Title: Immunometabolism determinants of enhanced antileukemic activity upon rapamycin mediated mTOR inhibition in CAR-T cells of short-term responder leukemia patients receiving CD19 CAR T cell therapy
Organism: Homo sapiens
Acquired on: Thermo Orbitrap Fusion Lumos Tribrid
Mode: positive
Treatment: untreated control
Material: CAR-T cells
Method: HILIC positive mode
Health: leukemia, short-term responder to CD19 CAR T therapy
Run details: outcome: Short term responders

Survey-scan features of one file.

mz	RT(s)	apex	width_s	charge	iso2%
716.5221	74	5.4e5	4	-	-
81.3960	74	3.4e5	3	-	-
664.5277	75	1.0e6	4	1	-
368.4250	75	9.7e5	6	1	-
81.0447	75	8.8e5	39	-	-
742.5375	75	8.5e5	6	1	-
298.3470	75	7.8e5	6	-	-
764.5215	75	6.3e5	4	-	-
690.5076	75	4.0e5	5	-	-
484.2821	75	3.8e5	3	-	-
283.1752	75	3.0e5	12	-	-
182.1386	75	2.8e5	9	-	-
818.6390	75	9.6e5	4	-	-
740.5221	75	7.6e5	5	1	-
678.5067	75	4.5e5	4	1	-
674.5115	75	4.5e5	3	-	-
360.3623	76	7.3e5	7	-	-
179.1180	76	2.5e5	6	-	-
139.1229	77	1.2e6	3	-	-
356.3524	77	5.5e5	5	-	-
270.3156	77	3.6e5	4	-	-
272.1857	77	3.0e5	3	-	-
340.3936	77	2.8e5	4	-	-
152.0473	77	2.0e5	6	-	-
168.1230	77	1.4e5	8	-	-
274.2742	77	6.8e5	9	-	-
299.1622	77	5.3e5	8	-	-
445.2466	77	4.7e5	4	-	-
242.2843	77	4.6e5	5	-	-
157.1699	77	4.1e5	8	-	-
312.3626	77	4.0e5	5	-	-
203.2199	77	3.8e5	8	-	-
388.2541	77	3.5e5	26	-	-
695.3587	77	3.5e5	4	-	-
476.3063	77	3.1e5	9	-	-
564.3588	77	2.9e5	5	-	-
722.5106	77	2.8e5	8	-	-
809.6532	77	2.1e5	5	-	-
133.0859	77	1.8e5	6	-	-
473.2647	78	7.6e5	3	1	-
179.0353	78	6.6e5	7	-	-
654.3319	78	5.2e5	12	1	-
344.2279	78	5.0e5	28	-	-
414.2486	78	4.6e5	3	-	-
162.0087	78	4.6e5	6	-	-
214.2530	78	3.3e5	19	-	-
300.2020	78	3.2e5	30	-	-
213.1133	78	3.1e5	8	-	-
111.0916	78	3.0e5	27	-	-
181.0335	78	3.0e5	6	-	-
164.0068	78	2.1e5	9	-	-
119.0855	78	2.0e5	38	-	-
246.2428	78	1.9e5	5	-	-
113.0709	78	1.6e5	10	-	-
210.1602	78	1.6e5	9	-	-
139.1230	78	1.3e6	5	1	-
811.6683	78	1.2e6	5	1	-
290.2693	78	1.1e6	4	1	-
304.3001	78	1.1e6	5	1	-
138.0913	78	6.5e5	30	-	-
787.6681	78	6.1e5	5	-	-
284.3314	78	5.3e5	6	1	-
733.6197	78	4.1e5	5	-	-
432.2804	78	3.4e5	18	-	-
258.2792	78	3.1e5	6	-	-
402.2696	78	2.9e5	6	-	-
357.1672	78	2.5e5	6	-	-
256.1755	78	2.3e5	9	-	-
358.2435	78	1.7e5	13	-	-
181.1699	78	1.5e5	8	-	-
78.3988	78	1.5e5	3	-	-
785.6528	79	9.7e5	4	1	-
165.1122	79	9.2e5	10	-	-
198.0526	79	8.0e5	7	-	-
239.1491	79	7.0e5	35	-	-
799.6682	79	6.3e5	3	1	-
277.1911	79	4.7e5	9	-	-
118.1226	79	4.2e5	13	-	-
196.1444	79	3.5e5	10	-	-
230.2480	79	3.5e5	8	-	-
412.3210	79	3.2e5	6	-	-
520.3324	79	3.1e5	8	-	-
239.0793	79	2.9e5	6	-	-
268.9233	79	2.8e5	6	-	-
266.9252	79	2.7e5	6	-	-
109.0760	79	2.6e5	10	-	-
115.0947	79	2.4e5	11	-	-
243.0194	79	2.0e5	8	-	-
167.1542	79	1.7e5	5	-	-
90.4092	79	1.6e5	2	-	-
327.2014	79	1.5e5	26	-	-
78.4000	79	1.3e5	3	-	-
731.6058	79	7.8e5	5	1	-
126.1107	79	4.4e5	11	-	-
759.6366	79	2.6e5	5	-	-
203.0079	79	2.4e5	4	-	-
182.9982	79	2.4e5	7	-	-
89.0597	79	1.8e5	6	-	-
187.9569	79	1.5e5	6	-	-
142.1591	79	1.5e5	5	-	-
254.2478	80	6.7e5	6	-	-
95.0603	80	4.3e5	75	-	-
102.1312	80	3.6e5	10	-	-
217.1048	80	2.7e5	17	-	-
104.9923	80	2.4e5	9	-	-
101.1074	80	2.1e5	6	-	-
218.2115	80	1.8e5	9	-	-
140.0019	80	1.8e5	6	-	-
254.0242	80	1.7e5	8	-	-
137.0589	80	1.3e5	47	-	-
231.1241	80	1.1e5	33	-	-
677.5591	81	3.6e5	5	1	-
185.9587	81	3.5e5	5	-	-
200.2373	81	3.2e5	11	-	-
358.3681	81	2.0e5	6	-	-
160.0756	81	1.9e5	9	-	-
186.9941	81	1.6e5	4	-	-
120.0808	81	1.2e5	37	-	-
97.0760	81	8.8e5	13	-	-
316.3211	81	7.4e5	6	1	-
701.5592	81	6.6e5	4	-	-
729.5905	81	4.2e5	4	-	-
717.5904	81	3.7e5	4	-	-
106.0862	81	3.6e5	55	-	-
191.1543	81	3.1e5	30	-	-
78.1747	81	2.9e5	4	-	-
246.1099	81	1.9e5	93	-	-
142.1227	81	1.6e5	23	-	-
78.1761	81	1.5e5	3	-	-
610.1843	81	1.4e5	16	-	-
504.0407	81	1.3e5	5	-	-
200.2009	81	1.3e5	45	-	-
123.0916	81	1.3e5	22	-	-
314.2174	81	1.3e5	4	-	-
103.9553	82	8.3e5	5	-	-
219.1129	82	6.4e5	6	-	-
74.0600	82	5.4e5	24	-	-
102.1330	82	2.7e5	3	-	-
689.5583	82	2.1e5	5	-	-
293.2226	82	1.4e5	9	-	-
556.4416	82	1.3e5	10	-	-
240.1524	82	1.2e5	12	-	-
121.9661	83	1.3e6	4	-	-
202.0863	83	3.2e5	6	-	-
190.1439	83	2.9e5	8	-	-
146.1176	83	1.7e5	7	-	-
496.4207	83	1.4e5	44	-	-
79.0211	83	8.1e5	2	-	-
174.1489	83	1.3e5	6	-	-
256.2636	83	1.2e5	13	-	-
288.2899	84	1.0e6	14	1	-
123.9643	84	8.7e5	4	-	-
105.9535	84	8.0e5	3	-	-
172.1332	84	5.2e5	7	-	-
128.1070	84	2.0e5	17	-	-
147.9774	84	1.6e5	18	-	-
454.4256	85	3.2e5	16	1	-
372.1017	85	2.2e5	35	-	-
81.0446	85	6.8e5	2	-	-
105.0698	85	1.5e5	30	-	-
244.2273	85	1.2e5	20	-	-
127.0865	86	1.3e5	15	-	-
378.2122	86	1.3e5	26	-	-
248.0590	86	2.0e5	6	-	-
232.9982	86	1.2e5	11	-	-
426.3944	87	1.3e5	15	-	-
628.1948	88	2.1e5	10	-	-
100.1121	89	1.5e5	18	-	-
102.1307	89	3.3e5	9	-	-
97.0760	90	7.1e5	4	-	-
655.3153	90	1.8e5	3	-	-
144.9910	90	1.6e5	5	-	-
348.2017	91	1.2e5	75	-	-
156.1383	91	2.5e5	10	-	-
97.0760	92	7.4e5	11	-	-
81.0447	92	6.5e5	4	-	-
85.0760	92	1.6e5	7	-	-
293.1749	92	1.3e5	30	-	-
270.2791	92	1.2e5	10	-	-
121.0841	92	2.3e5	9	-	-
144.9946	92	1.4e5	4	-	-
127.1230	92	1.2e5	19	-	-
123.9643	93	6.3e5	16	-	-
228.1960	95	5.3e5	231	-	-
290.1603	95	2.1e5	36	-	-
153.0910	95	1.5e5	18	-	-
94.0651	95	1.4e5	54	-	-
126.9720	95	1.4e5	10	-	-
113.0597	95	1.3e5	35	-	-
380.2280	95	1.2e5	25	-	-
376.2329	95	1.2e5	13	-	-
254.1752	95	1.2e5	52	-	-
113.0710	95	1.2e5	40	-	-
95.0855	95	3.1e5	34	-	-
279.0934	95	2.8e5	162	-	-
169.0859	95	2.0e5	29	-	-
137.0709	95	1.8e5	22	-	-
165.0910	95	1.4e5	15	-	-
210.1125	95	1.2e5	16	-	-
570.4573	95	1.2e5	29	-	-
165.1134	96	7.4e5	13	-	-
208.1696	96	3.2e5	234	-	-
220.1697	96	2.1e5	189	-	-
255.1229	96	1.4e5	13	-	-
392.2281	96	1.3e5	28	-	-
218.1540	96	1.3e5	30	-	-
352.1967	96	1.2e5	22	-	-
166.0975	96	1.2e6	19	1	-
100.0757	96	8.2e5	29	-	-
311.1855	96	3.8e5	13	-	-
310.2015	96	3.7e5	203	-	-
115.0753	96	1.9e5	29	-	-
99.0441	96	1.7e5	13	-	-
209.1173	96	1.4e5	21	-	-
362.2174	96	1.1e5	9	-	-
294.2066	97	4.9e5	10	-	-
355.0699	97	4.7e5	60	-	-
97.0648	97	4.3e5	217	-	-
276.1958	97	2.9e5	19	-	-
321.3154	97	1.6e5	16	-	-
184.0605	97	1.4e5	4	-	-
334.1862	97	1.4e5	33	-	-
237.1123	97	1.4e5	25	-	-
430.3011	98	1.6e5	3	-	-
152.1070	98	1.5e5	39	-	-
153.1022	98	1.4e5	6	-	-
274.1650	98	1.3e5	59	-	-
447.2014	98	1.3e5	7	-	-
196.0717	98	1.2e5	6	-	-
255.1590	98	1.2e5	8	-	-
121.9662	98	1.3e6	2	-	-
371.1012	98	6.5e5	345	-	-
109.1011	98	2.6e5	232	-	-
251.1854	98	2.3e5	27	-	-
681.4837	98	1.9e5	28	-	-
212.1282	98	1.8e5	19	-	-
155.1066	98	1.3e5	27	-	-
311.2059	98	1.2e5	2	-	-
124.0586	99	6.2e5	7	-	-
96.0444	99	2.5e5	4	-	-
474.3269	99	2.4e5	3	-	-
239.1061	99	1.9e5	44	-	-
254.0242	99	1.4e5	23	-	-
387.2893	99	1.4e5	7	-	-
304.1758	99	1.2e5	21	-	-
555.1764	99	1.2e5	50	-	-
107.0604	99	1.6e5	16	-	-
299.0619	99	1.5e5	68	-	-
179.1068	99	1.4e5	26	-	-
123.0804	100	6.9e5	72	-	-
385.2736	100	2.4e5	8	-	-
272.2220	100	1.8e5	4	-	-
372.2592	100	1.7e5	3	-	-
725.5285	100	1.6e5	33	-	-
373.0982	100	1.3e5	83	-	-
720.5886	100	1.3e5	10	-	-
207.1240	100	4.1e5	350	-	-
110.0600	100	1.7e5	12	-	-
254.2117	100	1.5e5	4	-	-
518.3532	100	1.3e5	3	-	-
770.5662	100	1.3e5	33	-	-
361.2736	100	1.2e5	8	-	-
601.4389	100	1.1e5	3	-	-
144.9890	101	4.0e5	20	-	-
429.1907	101	3.2e5	4	-	-
297.1333	101	2.1e5	8	-	-
318.1913	101	1.5e5	28	-	-
629.1952	101	1.4e5	67	-	-
107.9668	101	1.4e5	12	-	-
363.2892	102	1.8e5	10	-	-
146.9873	102	1.6e5	7	-	-
253.1645	102	1.2e5	3	-	-
365.3050	102	1.1e5	10	-	-
766.5362	102	1.5e5	18	-	-
201.9757	103	1.3e5	11	-	-
124.0586	103	6.9e5	8	-	-
97.0396	103	4.1e5	4	-	-
336.3262	103	2.5e5	209	-	-
416.2858	103	1.8e5	5	-	-
81.0699	103	1.4e5	41	-	-
340.2928	104	1.8e5	9	-	-
258.2064	104	1.4e5	73	-	-
139.0502	104	1.2e5	23	-	-
256.2636	104	1.2e5	17	-	-
772.5838	104	1.2e5	12	-	-
554.1757	105	2.2e5	49	-	-
144.9917	105	1.4e5	5	-	-
314.2174	105	1.3e5	5	-	-
402.3580	105	1.2e5	25	-	-
117.0658	106	2.4e5	5	-	-
460.3115	106	1.7e5	5	-	-
206.1388	106	1.2e5	10	-	-
304.3001	106	2.6e5	12	-	-
81.0170	107	7.2e5	4	-	-
97.0760	107	5.8e5	11	-	-
289.0073	107	3.1e5	5	-	-
339.2893	107	7.2e5	9	-	-
80.0206	107	1.3e5	6	-	-
487.0142	107	1.3e5	14	-	-
251.9751	108	1.8e5	12	-	-
247.9806	108	1.3e5	4	-	-
89.0709	109	2.1e5	5	-	-
358.2437	109	2.0e5	6	-	-
504.3373	109	1.4e5	4	-	-
80.0494	110	6.1e5	4	-	-
321.1310	110	1.6e5	15	-	-
168.1230	110	1.2e5	10	-	-
195.1227	110	1.2e6	336	-	-
180.1020	110	1.6e5	27	-	-
139.9879	110	1.2e5	4	-	-
647.4587	111	9.2e5	42	-	-
124.0521	111	3.2e5	4	-	-
394.1554	111	3.1e5	6	-	-
198.1853	111	2.8e5	7	-	-
299.1490	111	2.5e5	9	-	-
266.1730	111	2.3e5	5	-	-
135.0804	111	2.0e5	11	-	-
180.1747	111	1.4e5	7	-	-
151.0965	112	4.6e5	25	-	-
212.9914	112	1.6e5	46	-	-
146.9832	112	1.4e5	5	-	-
689.5592	112	1.2e5	11	-	-
121.9662	112	1.2e6	9	-	-
126.9719	112	1.5e5	18	-	-
173.0784	112	1.5e5	9	-	-
258.2792	112	1.5e5	35	-	-
80.0494	113	9.2e5	5	-	-
124.0522	113	6.0e5	4	-	-
648.4623	113	4.3e5	12	1	-
119.0604	113	4.0e5	6	-	-
139.0754	113	1.8e5	11	-	-
247.0939	114	7.6e5	82	-	-
208.1544	114	3.9e5	7	-	-
402.2700	114	1.7e5	6	-	-
239.1491	115	7.5e5	10	1	-
123.0617	115	4.7e5	4	-	-
219.0765	115	1.5e5	19	-	-
256.1756	116	2.8e5	6	-	-
139.0502	116	1.2e5	20	-	-
321.3152	116	1.2e5	18	-	-
97.0760	117	6.4e5	9	-	-
179.0353	117	3.5e5	33	-	-
232.9982	117	3.1e5	61	-	-
146.0600	117	2.2e5	18	-	-
181.0335	117	2.0e5	17	-	-
214.1438	117	1.3e5	11	-	-
256.2636	117	1.2e5	3	-	-
446.2958	117	1.2e5	5	-	-
214.9875	117	1.9e5	50	-	-
297.0825	117	1.4e5	12	-	-
257.3033	117	1.1e5	24	-	-
139.1230	118	8.0e5	11	-	-
223.0638	118	2.9e5	255	-	-
654.3312	118	2.2e5	2	-	-
754.5721	118	1.2e5	3	-	-
275.2774	118	1.1e5	21	-	-
102.1306	119	4.9e5	5	-	-
144.9877	119	3.7e5	19	-	-
144.9850	119	3.1e5	14	-	-
217.1048	119	3.1e5	132	-	-
731.6059	119	1.7e5	25	1	-
144.9888	120	3.6e5	19	-	-
283.1752	120	3.1e5	9	-	-
104.9923	120	2.5e5	23	-	-
300.2020	120	3.9e5	9	-	-
230.1753	120	3.0e5	8	-	-
212.1645	121	4.4e5	9	1	-
810.6813	121	2.3e5	7	1	-
146.9832	121	1.4e5	4	-	-
452.3946	122	1.4e5	19	-	-
148.0968	122	6.8e5	52	-	-
334.1862	122	1.2e5	24	-	-
254.2479	123	1.8e5	5	-	-
183.1017	123	1.6e5	5	-	-
151.1117	123	1.3e5	10	-	-
107.0855	124	2.1e5	56	-	-
567.4382	124	1.1e5	8	-	-
211.9971	124	1.8e5	6	-	-
268.9986	124	1.2e5	33	-	-
121.9662	125	1.4e6	12	-	-
164.0068	125	1.6e5	18	-	-
344.2278	125	4.4e5	7	1	-
327.2013	125	1.4e5	9	-	-
184.1081	125	1.4e5	19	-	-
238.1439	125	1.2e5	11	-	-
701.5590	126	2.4e5	27	-	-
256.2636	126	1.4e5	20	-	-
540.5353	126	1.3e5	3	-	-
702.5884	126	1.2e5	3	-	-
170.1287	126	4.0e5	12	-	-
280.1907	126	1.4e5	49	-	-
208.9986	127	2.5e5	205	-	-
270.2793	127	1.1e5	72	-	-
90.0550	127	1.8e5	6	-	-
611.4647	127	1.2e5	10	-	-
150.0549	129	3.2e5	9	-	-
316.3211	129	2.4e5	9	-	-
227.1756	129	1.3e5	9	-	-
168.0655	129	6.4e5	10	-	-
250.0253	129	5.8e5	226	-	-
